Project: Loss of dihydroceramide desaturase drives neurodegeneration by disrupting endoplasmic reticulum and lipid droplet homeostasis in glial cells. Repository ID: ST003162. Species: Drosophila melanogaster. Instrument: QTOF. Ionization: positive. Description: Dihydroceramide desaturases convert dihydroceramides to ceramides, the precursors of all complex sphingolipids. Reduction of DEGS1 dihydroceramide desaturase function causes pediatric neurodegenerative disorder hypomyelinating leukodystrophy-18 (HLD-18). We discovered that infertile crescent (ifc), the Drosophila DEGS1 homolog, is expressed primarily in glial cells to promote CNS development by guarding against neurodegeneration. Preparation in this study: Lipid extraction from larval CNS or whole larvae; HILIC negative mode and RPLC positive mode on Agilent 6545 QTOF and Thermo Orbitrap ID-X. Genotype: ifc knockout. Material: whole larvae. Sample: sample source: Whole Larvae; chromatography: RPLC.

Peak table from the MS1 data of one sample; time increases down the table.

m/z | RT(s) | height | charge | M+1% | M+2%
101.071 | 140 | 2.5e3 | - | - | -
285.206 | 141 | 3.3e3 | 1 | 22 | -
137.045 | 141 | 3.1e3 | - | - | -
85.029 | 141 | 2.8e3 | - | - | -
293.233 | 141 | 3.4e3 | - | - | -
328.212 | 141 | 2.7e3 | 1 | 31 | -
488.301 | 142 | 6.0e3 | 1 | 36 | -
473.265 | 142 | 5.2e3 | - | - | -
255.157 | 142 | 1.7e3 | - | - | -
456.353 | 142 | 1.7e3 | - | - | -
355.242 | 142 | 1.4e3 | - | - | -
459.249 | 142 | 6.3e3 | 1 | 32 | -
530.275 | 142 | 2.9e3 | 1 | 40 | -
437.194 | 142 | 2.4e3 | 1 | 24 | -
281.139 | 142 | 2.2e3 | 1 | 27 | -
107.085 | 142 | 1.3e3 | - | - | -
119.086 | 143 | 3.8e3 | - | - | -
474.278 | 143 | 2.4e3 | 1 | 44 | -
301.286 | 143 | 2.5e3 | - | - | -
368.280 | 144 | 6.4e3 | 1 | 27 | -
343.296 | 144 | 3.9e3 | - | - | -
227.206 | 144 | 1.9e3 | - | - | -
270.316 | 144 | 4.1e3 | - | - | -
242.917 | 144 | 2.2e3 | - | - | -
616.826 | 144 | 2.0e3 | - | - | -
271.319 | 144 | 1.3e3 | - | - | -
214.253 | 145 | 1.9e3 | - | - | -
369.258 | 145 | 1.6e3 | - | - | -
290.269 | 146 | 3.2e3 | 1 | 22 | -
440.277 | 147 | 2.1e3 | 1 | 23 | -
422.313 | 148 | 4.5e3 | - | - | -
426.182 | 148 | 4.0e3 | - | - | -
727.511 | 148 | 2.5e3 | - | - | -
194.118 | 149 | 2.6e3 | - | - | -
249.206 | 150 | 2.8e3 | 1 | 22 | -
272.259 | 150 | 4.0e3 | - | - | -
97.076 | 150 | 3.1e3 | - | - | -
1016.781 | 151 | 1.4e3 | - | - | -
101.071 | 151 | 1.2e3 | - | - | -
355.256 | 152 | 1.5e3 | - | - | -
376.260 | 153 | 1.9e3 | - | - | -
288.290 | 153 | 3.3e3 | 1 | 22 | -
408.224 | 153 | 2.5e3 | - | - | -
616.462 | 153 | 1.7e3 | - | - | -
318.254 | 154 | 6.8e3 | 1 | 25 | -
422.313 | 154 | 6.4e3 | 1 | 31 | -
311.222 | 154 | 2.3e3 | - | - | -
584.187 | 154 | 2.2e3 | - | - | -
727.511 | 154 | 8.1e3 | 1 | 48 | 11
346.249 | 154 | 6.4e3 | 1 | 26 | -
172.170 | 154 | 2.4e3 | - | - | -
749.493 | 154 | 1.3e3 | - | - | -
219.188 | 155 | 4.3e3 | 1 | 19 | -
403.228 | 155 | 3.5e3 | - | - | -
789.434 | 155 | 2.8e3 | 1 | 36 | 53
562.205 | 155 | 2.4e3 | 1 | 39 | -
465.380 | 155 | 2.3e3 | 1 | 35 | -
404.220 | 155 | 2.2e3 | - | - | -
489.315 | 155 | 2.0e3 | - | - | -
298.198 | 155 | 1.8e3 | - | - | -
320.307 | 155 | 1.4e3 | - | - | -
760.149 | 155 | 1.4e3 | - | - | -
82.053 | 155 | 6.4e3 | - | - | -
387.193 | 155 | 4.6e3 | 1 | 24 | -
219.187 | 155 | 4.2e3 | 1 | 19 | -
81.045 | 155 | 2.2e3 | - | - | -
134.045 | 156 | 5.1e3 | - | - | -
338.194 | 156 | 4.4e3 | 1 | 22 | -
368.295 | 156 | 3.5e3 | - | - | -
474.296 | 156 | 2.9e3 | 1 | 39 | -
431.231 | 156 | 2.2e3 | - | - | -
354.168 | 156 | 2.0e3 | - | - | -
428.180 | 156 | 2.0e3 | - | - | -
502.257 | 156 | 1.6e3 | - | - | -
536.139 | 156 | 1.5e3 | - | - | -
674.463 | 156 | 1.3e3 | 1 | 54 | -
488.313 | 156 | 5.8e3 | - | - | -
778.463 | 156 | 2.5e3 | 1 | 43 | -
445.247 | 156 | 2.1e3 | 1 | 38 | -
360.175 | 156 | 1.5e3 | - | - | -
88.039 | 156 | 1.5e3 | - | - | -
242.248 | 157 | 4.7e3 | - | - | -
577.277 | 157 | 2.3e3 | - | - | -
230.248 | 157 | 2.3e3 | - | - | -
617.270 | 157 | 2.2e3 | 1 | 24 | -
432.238 | 157 | 2.0e3 | 1 | 32 | -
416.216 | 157 | 1.6e3 | 1 | 33 | -
335.258 | 157 | 5.2e3 | 1 | 23 | -
516.332 | 157 | 4.5e3 | 1 | 36 | 11
502.318 | 157 | 2.1e3 | 1 | 47 | -
473.265 | 157 | 2.0e3 | - | - | -
595.288 | 158 | 5.7e3 | 1 | 28 | -
500.345 | 158 | 5.6e3 | 1 | 31 | -
111.089 | 158 | 1.4e3 | - | - | -
453.167 | 160 | 3.1e3 | - | - | -
176.122 | 160 | 1.9e3 | - | - | -
373.305 | 160 | 1.3e3 | - | - | -
85.029 | 161 | 2.0e3 | - | - | -
214.923 | 163 | 1.4e3 | - | - | -
299.221 | 163 | 1.2e3 | - | - | -
330.228 | 164 | 4.2e3 | 1 | 26 | -
137.046 | 164 | 1.6e3 | - | - | -
271.153 | 164 | 1.6e3 | - | - | -
136.074 | 164 | 1.4e3 | - | - | -
113.061 | 165 | 3.4e3 | - | - | -
141.091 | 165 | 1.6e3 | - | - | -
352.211 | 165 | 1.4e3 | - | - | -
217.159 | 165 | 1.3e3 | - | - | -
225.209 | 166 | 4.4e3 | - | - | -
978.320 | 166 | 3.2e3 | 1 | 48 | 20
182.082 | 166 | 1.9e3 | - | - | -
577.277 | 167 | 5.5e3 | 1 | 38 | -
440.862 | 167 | 2.0e3 | - | - | -
617.269 | 167 | 1.6e3 | 1 | 31 | -
136.062 | 167 | 1.3e3 | - | - | -
595.288 | 168 | 3.2e3 | 1 | 33 | -
456.380 | 168 | 1.8e3 | 1 | 35 | -
101.071 | 168 | 1.7e3 | - | - | -
137.058 | 168 | 1.4e3 | - | - | -
466.293 | 168 | 7.1e3 | 1 | 37 | -
241.222 | 168 | 3.4e3 | - | - | -
495.318 | 168 | 1.7e3 | 1 | 44 | -
147.076 | 169 | 8.5e3 | 1 | 11 | -
377.241 | 169 | 2.1e3 | - | - | -
393.215 | 169 | 1.7e3 | - | - | -
968.752 | 169 | 1.3e3 | - | - | -
1016.599 | 171 | 1.4e3 | - | - | -
434.851 | 171 | 1.8e3 | - | - | -
402.322 | 171 | 1.8e3 | 1 | 29 | -
155.129 | 172 | 4.1e3 | - | - | -
266.244 | 172 | 1.6e3 | - | - | -
527.261 | 172 | 1.5e3 | - | - | -
444.367 | 172 | 1.5e3 | - | - | -
396.311 | 172 | 4.4e3 | 1 | 26 | -
1016.508 | 172 | 1.3e3 | - | - | -
513.375 | 173 | 2.6e3 | - | - | -
454.293 | 173 | 1.9e3 | 1 | 32 | 46
473.395 | 173 | 1.2e3 | - | - | -
85.076 | 173 | 2.9e3 | - | - | -
571.288 | 174 | 3.5e3 | 1 | 36 | -
244.264 | 174 | 1.4e3 | - | - | -
311.258 | 175 | 5.1e3 | 1 | 28 | -
553.277 | 175 | 3.3e3 | 1 | 29 | -
593.270 | 175 | 1.8e3 | 1 | 37 | -
470.306 | 175 | 1.6e3 | 1 | 36 | -
393.216 | 175 | 1.8e3 | - | - | -
496.267 | 175 | 1.3e3 | - | - | -
355.252 | 176 | 3.9e3 | - | - | -
341.241 | 176 | 2.1e3 | - | - | -
426.342 | 176 | 1.8e3 | - | - | -
377.241 | 177 | 2.0e3 | - | - | -
363.226 | 177 | 1.8e3 | - | - | -
540.376 | 177 | 2.8e3 | 1 | 32 | -
442.362 | 177 | 1.3e3 | - | - | -
439.213 | 178 | 1.6e3 | - | - | -
379.201 | 178 | 1.3e3 | - | - | -
1004.336 | 179 | 1.7e3 | 1 | 48 | 26
354.243 | 179 | 1.4e3 | - | - | -
302.305 | 179 | 1.4e3 | - | - | -
113.081 | 180 | 1.3e3 | - | - | -
384.311 | 180 | 4.4e3 | - | - | -
57.070 | 181 | 1.5e3 | - | - | -
380.183 | 182 | 7.4e3 | 1 | 24 | 13
386.265 | 182 | 2.7e3 | 1 | 29 | -
88.040 | 182 | 2.0e3 | - | - | -
191.180 | 182 | 1.8e3 | - | - | -
562.154 | 182 | 1.6e3 | - | - | -
705.429 | 182 | 1.6e3 | - | - | -
738.117 | 182 | 1.4e3 | 1 | 27 | -
457.293 | 182 | 1.4e3 | 1 | 46 | -
134.045 | 182 | 4.8e3 | - | - | -
492.310 | 182 | 2.0e3 | 1 | 30 | -
431.348 | 182 | 1.6e3 | - | - | -
368.183 | 183 | 2.5e3 | 1 | 28 | -
719.444 | 183 | 1.3e3 | 1 | 47 | -
443.348 | 183 | 5.2e3 | 1 | 35 | -
615.494 | 183 | 4.6e3 | 1 | 50 | 15
352.210 | 183 | 4.5e3 | 1 | 24 | -
471.306 | 183 | 4.3e3 | - | - | -
400.281 | 184 | 8.6e3 | 1 | 30 | -
429.333 | 184 | 3.2e3 | 1 | 30 | -
603.494 | 184 | 3.1e3 | 1 | 44 | -
415.316 | 184 | 2.3e3 | - | - | -
81.070 | 184 | 1.6e3 | - | - | -
414.298 | 184 | 4.0e3 | - | - | -
59.060 | 184 | 2.1e3 | - | - | -
212.237 | 184 | 2.1e3 | - | - | -
95.085 | 184 | 2.0e3 | - | - | -
676.499 | 184 | 1.3e3 | - | - | -
238.253 | 185 | 5.1e3 | - | - | -
109.101 | 185 | 2.0e3 | - | - | -
226.253 | 185 | 5.0e3 | 1 | 24 | -
593.269 | 186 | 1.4e3 | - | - | -
553.277 | 187 | 6.5e3 | 1 | 29 | 8
571.288 | 187 | 3.0e3 | 1 | 30 | -
518.324 | 188 | 2.8e3 | 1 | 24 | -
223.064 | 188 | 2.4e3 | - | - | -
214.922 | 188 | 1.7e3 | - | - | -
395.256 | 189 | 1.3e3 | - | - | -
346.223 | 189 | 2.1e3 | 1 | 27 | -
274.156 | 190 | 1.5e3 | - | - | -
272.258 | 191 | 3.4e3 | 1 | 22 | -
444.351 | 192 | 3.3e3 | - | - | -
414.297 | 192 | 2.3e3 | - | - | -
630.512 | 192 | 2.1e3 | - | - | -
522.400 | 192 | 1.5e3 | - | - | -
298.347 | 193 | 8.5e3 | 1 | 21 | -
415.317 | 193 | 4.9e3 | 1 | 28 | -
430.336 | 193 | 2.5e3 | - | - | -
536.415 | 193 | 1.5e3 | 1 | 50 | -
537.317 | 193 | 1.3e3 | - | - | -
102.055 | 193 | 4.4e3 | 1 | 13 | -
752.133 | 193 | 3.0e3 | 1 | 30 | -
191.179 | 193 | 3.0e3 | - | - | -
554.187 | 193 | 2.9e3 | 1 | 20 | -
576.170 | 193 | 2.8e3 | 1 | 28 | -
711.479 | 193 | 1.7e3 | 1 | 43 | -
482.309 | 193 | 1.5e3 | 1 | 50 | -
502.315 | 193 | 1.4e3 | - | - | -
928.095 | 193 | 1.3e3 | - | - | -
85.028 | 194 | 8.2e3 | - | - | -
749.434 | 194 | 2.8e3 | 1 | 35 | 27
209.190 | 194 | 2.5e3 | - | - | -
338.277 | 194 | 2.4e3 | - | - | -
730.151 | 194 | 1.9e3 | 1 | 32 | -
121.102 | 194 | 1.6e3 | - | - | -
429.333 | 194 | 8.4e3 | - | - | -
597.303 | 194 | 6.3e3 | 1 | 34 | -
337.274 | 194 | 6.1e3 | - | - | -
579.293 | 194 | 3.8e3 | 1 | 31 | -
445.291 | 194 | 1.5e3 | - | - | -
774.114 | 194 | 1.4e3 | 1 | 40 | -
619.286 | 195 | 2.1e3 | 1 | 41 | -
366.225 | 195 | 1.8e3 | 1 | 34 | -
344.243 | 195 | 4.2e3 | 1 | 23 | -
479.384 | 196 | 2.1e3 | 1 | 42 | -
411.333 | 197 | 5.1e3 | 1 | 34 | -
244.264 | 197 | 1.7e3 | - | - | -
518.324 | 200 | 4.6e3 | 1 | 30 | 10
371.327 | 200 | 2.5e3 | - | - | -
453.228 | 200 | 2.2e3 | 1 | 26 | -
95.060 | 201 | 1.5e3 | - | - | -
387.323 | 201 | 1.4e3 | - | - | -
241.222 | 202 | 2.9e3 | - | - | -
395.256 | 202 | 1.8e3 | - | - | -
439.213 | 202 | 1.7e3 | - | - | -
426.262 | 203 | 2.0e3 | 1 | 24 | -
282.279 | 203 | 1.9e3 | 1 | 25 | -
332.331 | 205 | 2.3e3 | - | - | -
786.774 | 205 | 1.4e3 | - | - | -
314.306 | 206 | 3.3e3 | 1 | 31 | -
764.793 | 206 | 1.3e3 | - | - | -
490.291 | 207 | 1.6e3 | - | - | -
619.284 | 208 | 1.6e3 | 1 | 33 | -
579.293 | 208 | 5.5e3 | 1 | 29 | -
770.805 | 208 | 2.5e3 | - | - | -
597.303 | 209 | 2.7e3 | - | - | -
256.264 | 209 | 1.6e3 | - | - | -
346.223 | 210 | 1.4e3 | 1 | 27 | -
258.279 | 210 | 5.4e3 | 1 | 20 | -
113.060 | 210 | 2.2e3 | - | - | -
455.384 | 211 | 8.4e3 | 1 | 29 | 6
85.028 | 212 | 1.8e3 | - | - | -
357.275 | 213 | 5.7e3 | 1 | 28 | -
339.253 | 213 | 4.9e3 | 1 | 26 | -
379.257 | 213 | 4.1e3 | 1 | 27 | -
458.395 | 213 | 3.1e3 | 1 | 22 | -
395.255 | 213 | 1.6e3 | - | - | -
343.259 | 214 | 3.1e3 | - | - | -
444.378 | 214 | 1.6e3 | 1 | 33 | -
396.897 | 214 | 5.2e3 | - | - | -
588.831 | 214 | 1.9e3 | - | - | -
792.786 | 216 | 1.6e3 | - | - | -
266.244 | 216 | 2.2e3 | - | - | -
796.541 | 216 | 2.1e3 | 1 | 35 | -
365.262 | 216 | 2.0e3 | - | - | -
368.260 | 216 | 1.5e3 | - | - | -
158.961 | 217 | 6.3e3 | - | - | -
136.062 | 218 | 1.3e3 | - | - | -
446.368 | 220 | 2.6e3 | - | - | -
286.239 | 220 | 1.4e3 | - | - | -
752.514 | 220 | 3.2e3 | 1 | 47 | -
528.899 | 220 | 2.2e3 | - | - | -
116.034 | 220 | 1.9e3 | - | - | -
740.131 | 221 | 3.5e3 | - | - | -
59.060 | 221 | 2.9e3 | - | - | -
558.155 | 221 | 1.4e3 | - | - | -
117.074 | 221 | 1.4e3 | - | - | -
386.327 | 221 | 8.2e3 | - | - | -
211.205 | 221 | 3.0e3 | - | - | -
170.118 | 221 | 1.9e3 | - | - | -
390.271 | 221 | 1.5e3 | - | - | -
95.085 | 221 | 1.4e3 | - | - | -
580.139 | 221 | 1.3e3 | - | - | -
734.117 | 221 | 1.3e3 | - | - | -
445.364 | 222 | 8.3e3 | - | - | -
326.233 | 222 | 7.0e3 | 1 | 18 | -
88.039 | 222 | 6.7e3 | - | - | -
564.169 | 222 | 4.6e3 | 1 | 23 | -
402.296 | 222 | 3.8e3 | - | - | -
388.208 | 222 | 3.5e3 | 1 | 27 | -
542.186 | 222 | 3.4e3 | 1 | 31 | -
431.348 | 222 | 2.7e3 | 1 | 29 | -
390.265 | 222 | 1.7e3 | 1 | 29 | -
725.433 | 222 | 1.7e3 | 1 | 55 | -
718.145 | 222 | 1.5e3 | 1 | 30 | -
762.112 | 222 | 1.5e3 | 1 | 38 | -
586.150 | 222 | 1.4e3 | - | - | -
470.309 | 222 | 1.3e3 | - | - | -
417.333 | 222 | 2.1e3 | 1 | 38 | -
392.241 | 222 | 1.5e3 | - | - | -
437.349 | 222 | 1.3e3 | - | - | -
459.307 | 223 | 3.4e3 | 1 | 35 | -
387.330 | 223 | 2.9e3 | - | - | -
403.313 | 223 | 1.8e3 | 1 | 33 | -
270.279 | 223 | 1.6e3 | - | - | -
609.271 | 223 | 1.6e3 | - | - | -
708.489 | 224 | 4.8e3 | - | - | -
550.880 | 224 | 4.7e3 | - | - | -
311.258 | 224 | 2.2e3 | - | - | -
136.075 | 224 | 1.3e3 | - | - | -
340.230 | 224 | 1.8e3 | - | - | -
1100.754 | 225 | 1.2e3 | - | - | -
267.172 | 226 | 3.7e3 | - | - | -
340.320 | 226 | 1.5e3 | - | - | -
98.984 | 226 | 3.9e3 | - | - | -
368.292 | 226 | 2.6e3 | 1 | 40 | -
354.277 | 226 | 1.4e3 | - | - | -
362.283 | 226 | 1.3e3 | - | - | -
1118.353 | 226 | 1.3e3 | - | - | -
664.462 | 227 | 5.9e3 | 1 | 38 | 10
418.307 | 227 | 4.3e3 | 1 | 35 | -
516.307 | 227 | 4.1e3 | 1 | 29 | -
113.081 | 227 | 1.3e3 | - | - | -
258.279 | 228 | 1.7e3 | - | - | -
343.257 | 228 | 1.6e3 | - | - | -
748.824 | 229 | 2.8e3 | - | - | -
105.954 | 229 | 5.3e3 | - | - | -
318.300 | 230 | 4.2e3 | 1 | 32 | -
383.327 | 230 | 3.0e3 | 1 | 42 | -
341.227 | 230 | 1.3e3 | - | - | -
127.073 | 230 | 4.6e3 | - | - | -
726.843 | 230 | 2.1e3 | - | - | -
946.768 | 230 | 1.9e3 | - | - | -
620.437 | 231 | 6.5e3 | 1 | 42 | 10
198.953 | 232 | 8.3e3 | - | - | -
572.861 | 232 | 4.5e3 | - | - | -
1016.599 | 232 | 1.3e3 | - | - | -
370.259 | 233 | 2.7e3 | 1 | 24 | -
395.257 | 233 | 1.8e3 | - | - | -
374.916 | 234 | 5.3e3 | - | - | -
924.787 | 235 | 1.8e3 | - | - | -
455.384 | 236 | 1.9e3 | - | - | -
576.411 | 236 | 8.7e3 | 1 | 29 | 9
482.325 | 236 | 1.5e3 | 1 | 35 | -
383.290 | 237 | 1.9e3 | - | - | -
754.147 | 237 | 1.8e3 | 1 | 42 | -
473.322 | 237 | 6.0e3 | 1 | 29 | 11
715.510 | 237 | 3.3e3 | 1 | 51 | -
578.184 | 237 | 1.7e3 | - | - | -
732.166 | 237 | 1.3e3 | 1 | 36 | -
411.358 | 238 | 6.7e3 | 1 | 34 | -
417.332 | 238 | 6.0e3 | - | - | -
102.055 | 238 | 3.9e3 | 1 | 12 | -
416.313 | 238 | 3.7e3 | - | - | -
556.202 | 238 | 2.0e3 | - | - | -
484.325 | 238 | 1.7e3 | 1 | 41 | -
59.060 | 238 | 1.6e3 | - | - | -
280.163 | 238 | 1.5e3 | - | - | -
211.205 | 238 | 1.6e3 | - | - | -
776.128 | 239 | 1.3e3 | 1 | 30 | -
279.159 | 239 | 5.4e3 | - | - | -
418.334 | 239 | 1.5e3 | - | - | -
490.337 | 239 | 1.4e3 | - | - | -
205.087 | 239 | 1.3e3 | - | - | -
510.319 | 240 | 1.3e3 | - | - | -
650.222 | 240 | 1.6e3 | 1 | 27 | -
532.385 | 241 | 8.5e3 | 1 | 36 | -
311.258 | 241 | 1.9e3 | - | - | -
399.251 | 241 | 2.3e3 | 1 | 28 | -
474.260 | 241 | 2.1e3 | 1 | 38 | -
500.372 | 242 | 2.2e3 | 1 | 26 | -
93.041 | 242 | 1.4e3 | - | - | -
354.245 | 245 | 1.3e3 | - | - | -
488.358 | 246 | 8.6e3 | 1 | 28 | -
369.257 | 247 | 5.2e3 | - | - | -
370.260 | 247 | 3.6e3 | 1 | 28 | -
341.226 | 247 | 1.3e3 | - | - | -
1016.502 | 248 | 1.3e3 | - | - | -
123.090 | 249 | 1.9e3 | - | - | -
449.287 | 249 | 1.4e3 | - | - | -
444.332 | 250 | 8.5e3 | 1 | 24 | 7
144.982 | 251 | 1.9e3 | - | - | -
478.293 | 252 | 6.1e3 | 1 | 26 | -
595.284 | 252 | 1.6e3 | - | - | -
556.296 | 252 | 1.5e3 | 1 | 30 | -
555.293 | 254 | 5.6e3 | - | - | -
400.307 | 254 | 4.9e3 | 1 | 30 | -
621.301 | 254 | 2.5e3 | 1 | 31 | -
573.304 | 254 | 2.1e3 | - | - | -
